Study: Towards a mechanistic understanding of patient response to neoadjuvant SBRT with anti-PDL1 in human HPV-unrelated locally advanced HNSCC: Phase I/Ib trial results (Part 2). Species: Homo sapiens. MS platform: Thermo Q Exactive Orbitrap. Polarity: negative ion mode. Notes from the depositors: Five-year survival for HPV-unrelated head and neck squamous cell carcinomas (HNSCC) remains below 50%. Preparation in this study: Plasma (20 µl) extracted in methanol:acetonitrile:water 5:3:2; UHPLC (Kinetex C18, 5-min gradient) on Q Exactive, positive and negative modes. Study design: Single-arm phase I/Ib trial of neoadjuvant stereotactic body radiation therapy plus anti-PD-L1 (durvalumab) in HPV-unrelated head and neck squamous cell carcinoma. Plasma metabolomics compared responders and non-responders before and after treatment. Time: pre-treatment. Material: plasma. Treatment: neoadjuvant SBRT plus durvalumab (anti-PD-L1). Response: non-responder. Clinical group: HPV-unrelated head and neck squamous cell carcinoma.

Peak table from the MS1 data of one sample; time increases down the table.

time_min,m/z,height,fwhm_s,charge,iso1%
2.73,861.549,3.7e4,8,1,47
2.73,818.590,3.4e4,35,-,-
2.73,835.534,1.7e4,14,-,-
2.73,866.590,1.2e4,3,-,-
2.73,869.610,1.0e4,2,-,-
2.73,804.575,2.2e4,30,-,-
2.73,265.148,1.4e4,15,-,-
2.73,449.294,1.1e4,3,-,-
2.74,256.236,1.3e4,3,-,-
2.75,103.016,1.6e5,11,-,-
2.75,114.008,5.5e4,10,-,-
2.75,278.116,1.8e4,5,-,-
2.75,184.038,1.6e4,10,-,-
2.75,235.037,1.5e4,4,-,-
2.75,230.104,1.5e4,5,-,-
2.75,110.023,1.2e4,2,-,-
2.75,174.053,1.2e4,4,-,-
2.75,203.068,1.2e4,7,-,-
2.77,170.071,1.6e4,12,-,-
2.77,143.047,1.3e4,10,-,-
2.77,179.023,1.3e4,3,-,-
2.77,166.061,1.2e4,3,-,-
2.77,122.071,9.9e3,5,-,-
2.77,189.060,9.8e3,4,-,-
2.78,559.473,1.5e5,2,-,-
2.78,609.528,1.4e5,2,1,49
2.78,134.893,1.0e5,6,-,-
2.78,375.220,1.0e5,2,-,-
2.78,315.209,3.7e4,2,-,-
2.78,316.739,1.5e4,4,-,-
2.78,509.361,1.4e4,5,-,-
2.78,193.072,1.2e4,8,-,-
2.78,187.098,1.1e4,6,-,-
2.78,445.332,3.5e4,2,-,-
2.78,210.065,1.2e4,6,-,-
2.80,127.016,1.3e4,4,-,-
2.80,268.095,1.2e4,5,-,-
2.81,133.003,1.3e4,8,-,-
2.81,173.070,1.0e4,3,-,-
2.82,196.038,1.2e4,7,-,-
2.83,141.016,1.5e4,10,-,-
2.84,157.027,1.3e4,5,-,-
2.85,103.016,1.7e5,3,-,-
2.85,154.027,4.6e4,2,-,-
2.85,127.015,1.3e4,4,-,-
2.85,125.054,1.1e4,5,-,-
2.85,509.361,1.1e4,3,-,-
2.85,131.060,1.1e4,4,-,-
2.86,305.248,1.2e5,2,-,-
2.87,174.049,1.7e4,7,-,-
2.87,100.022,1.4e4,5,-,-
2.87,215.104,1.2e4,5,-,-
2.87,164.057,1.2e4,14,-,-
2.87,134.011,9.9e3,5,-,-
2.88,114.008,5.4e4,4,-,-
2.88,110.043,1.5e4,13,-,-
2.88,819.592,1.3e4,3,-,-
2.88,166.025,1.2e4,5,-,-
2.90,154.027,7.7e4,4,-,-
2.90,127.015,1.6e4,5,-,-
2.90,188.033,1.5e4,7,-,-
2.90,211.062,1.4e4,13,-,-
2.90,169.034,1.3e4,13,-,-
2.90,452.278,2.5e4,8,-,-
2.90,826.560,2.0e4,8,-,-
2.90,195.054,2.0e4,4,-,-
2.90,181.039,1.7e4,7,-,-
2.90,249.053,1.5e4,5,-,-
2.90,279.111,1.5e4,5,-,-
2.90,265.148,1.3e4,3,-,-
2.90,173.029,1.1e4,3,-,-
2.93,366.268,1.7e4,4,-,-
2.93,187.098,1.4e4,5,-,-
2.93,124.027,1.2e4,3,-,-
2.93,197.065,1.5e4,4,-,-
2.93,173.070,1.5e4,5,-,-
2.93,214.109,1.5e4,5,-,-
2.93,176.093,1.5e4,23,-,-
2.93,150.049,1.2e4,8,-,-
2.93,191.020,1.1e4,4,-,-
2.94,154.027,6.8e4,4,-,-
2.94,170.071,1.4e4,4,-,-
2.95,168.019,1.5e4,2,-,-
2.96,127.016,1.6e4,5,-,-
2.96,134.018,1.5e4,10,-,-
2.97,331.264,6.9e4,2,-,-
2.98,478.293,3.8e4,9,-,-
2.98,221.121,2.4e4,10,-,-
2.99,189.060,2.0e4,9,-,-
2.99,110.023,1.6e4,2,-,-
2.99,193.072,1.4e4,6,-,-
3.00,114.008,7.8e4,6,-,-
3.00,467.373,4.0e4,2,-,-
3.00,830.592,2.6e4,14,-,-
3.00,868.607,2.6e4,27,-,-
3.00,157.027,2.6e4,7,-,-
3.00,145.022,2.4e4,11,-,-
3.00,175.036,2.1e4,4,-,-
3.00,164.082,2.0e4,14,-,-
3.00,136.998,1.9e4,15,-,-
3.00,188.045,1.7e4,5,-,-
3.00,186.053,1.7e4,3,-,-
3.00,236.057,1.7e4,5,-,-
3.00,255.100,1.8e4,4,-,-
3.00,125.054,1.7e4,6,-,-
3.01,174.049,2.0e4,4,-,-
3.02,339.326,3.7e4,4,-,-
3.02,243.100,2.3e4,6,-,-
3.02,366.268,2.3e4,4,-,-
3.02,265.148,2.3e4,11,-,-
3.02,842.589,2.2e4,4,-,-
3.02,228.063,1.7e4,5,-,-
3.02,279.075,1.6e4,9,-,-
3.03,533.406,9.4e4,8,1,36
3.03,114.008,9.1e4,3,-,-
3.03,840.575,3.4e4,7,1,62
3.03,127.016,3.1e4,5,-,-
3.03,172.069,2.8e4,4,-,-
3.03,152.009,2.2e4,5,-,-
3.03,214.109,1.8e4,6,-,-
3.03,284.267,1.6e4,3,-,-
3.03,268.095,1.8e4,4,-,-
3.04,311.295,6.6e4,4,-,-
3.04,151.061,2.6e4,12,-,-
3.04,268.059,2.4e4,4,-,-
3.04,191.020,2.3e4,6,-,-
3.04,133.003,2.2e4,7,-,-
3.04,226.060,1.9e4,4,-,-
3.05,115.050,1.7e4,8,-,-
3.07,509.361,4.5e4,12,-,-
3.07,157.026,3.3e4,8,-,-
3.07,185.010,3.2e4,12,-,-
3.07,158.911,2.6e4,7,-,-
3.07,291.111,2.5e4,3,-,-
3.07,194.021,2.3e4,3,-,-
3.07,173.070,1.9e4,4,-,-
3.08,211.062,2.2e4,9,-,-
3.08,120.032,1.9e4,3,-,-
3.09,134.893,1.2e5,5,-,-
3.09,147.043,2.9e4,11,-,-
3.09,114.018,2.5e4,14,-,-
3.09,351.220,1.9e5,3,1,14
3.09,301.238,1.8e5,2,-,-
3.09,417.340,5.5e4,3,-,-
3.09,140.045,4.0e4,44,-,-
3.09,136.890,3.9e4,9,-,-
3.09,131.023,3.3e4,4,-,-
3.09,148.070,3.2e4,10,-,-
3.09,374.281,3.2e4,1,-,-
3.09,100.022,3.1e4,2,-,-
3.09,91.005,3.1e4,7,-,-
3.09,160.910,2.8e4,10,-,-
3.09,117.032,2.7e4,4,-,-
3.09,104.000,2.4e4,4,-,-
3.10,122.022,2.1e4,5,-,-
3.11,193.039,3.2e4,9,-,-
3.11,136.998,2.6e4,3,-,-
3.11,178.049,2.3e4,13,-,-
3.11,188.020,6.6e4,41,-,-
3.11,224.093,4.0e4,24,-,-
3.11,170.071,3.1e4,8,-,-
3.11,288.778,2.9e4,8,-,-
3.11,215.104,2.8e4,12,-,-
3.11,127.016,2.7e4,8,-,-
3.11,150.049,2.4e4,3,-,-
3.11,276.100,2.2e4,2,-,-
3.11,199.045,2.1e4,3,-,-
3.12,278.116,3.2e4,9,-,-
3.12,152.009,2.2e4,3,-,-
3.13,170.058,2.3e4,4,-,-
3.14,327.254,1.8e5,2,1,24
3.14,611.543,1.7e5,3,1,41
3.14,317.225,1.1e5,2,-,-
3.14,319.222,4.3e4,1,-,-
3.14,377.236,1.4e5,3,1,20
3.14,223.037,9.6e4,40,-,-
3.14,216.052,6.5e4,40,-,-
3.14,264.064,4.8e4,41,-,-
3.14,249.064,3.5e4,12,-,-
3.14,279.075,3.4e4,8,-,-
3.14,180.018,3.0e4,2,-,-
3.14,236.057,2.8e4,6,-,-
3.14,198.061,2.7e4,14,-,-
3.14,194.021,2.7e4,5,-,-
3.14,162.053,2.4e4,9,-,-
3.15,235.037,3.7e4,40,-,-
3.15,143.018,3.0e4,11,-,-
3.15,168.019,2.8e4,5,-,-
3.15,191.093,1.9e4,2,-,-
3.16,154.027,1.4e5,13,-,-
3.16,114.008,1.2e5,7,-,-
3.16,117.008,4.5e4,9,-,-
3.16,198.029,3.1e4,46,-,-
3.16,149.082,3.1e4,17,-,-
3.16,253.809,2.8e4,7,-,-
3.16,188.033,2.8e4,5,-,-
3.16,145.022,2.6e4,2,-,-
3.16,262.048,2.4e4,3,-,-
3.16,186.054,2.4e4,3,-,-
3.16,168.056,2.3e4,8,-,-
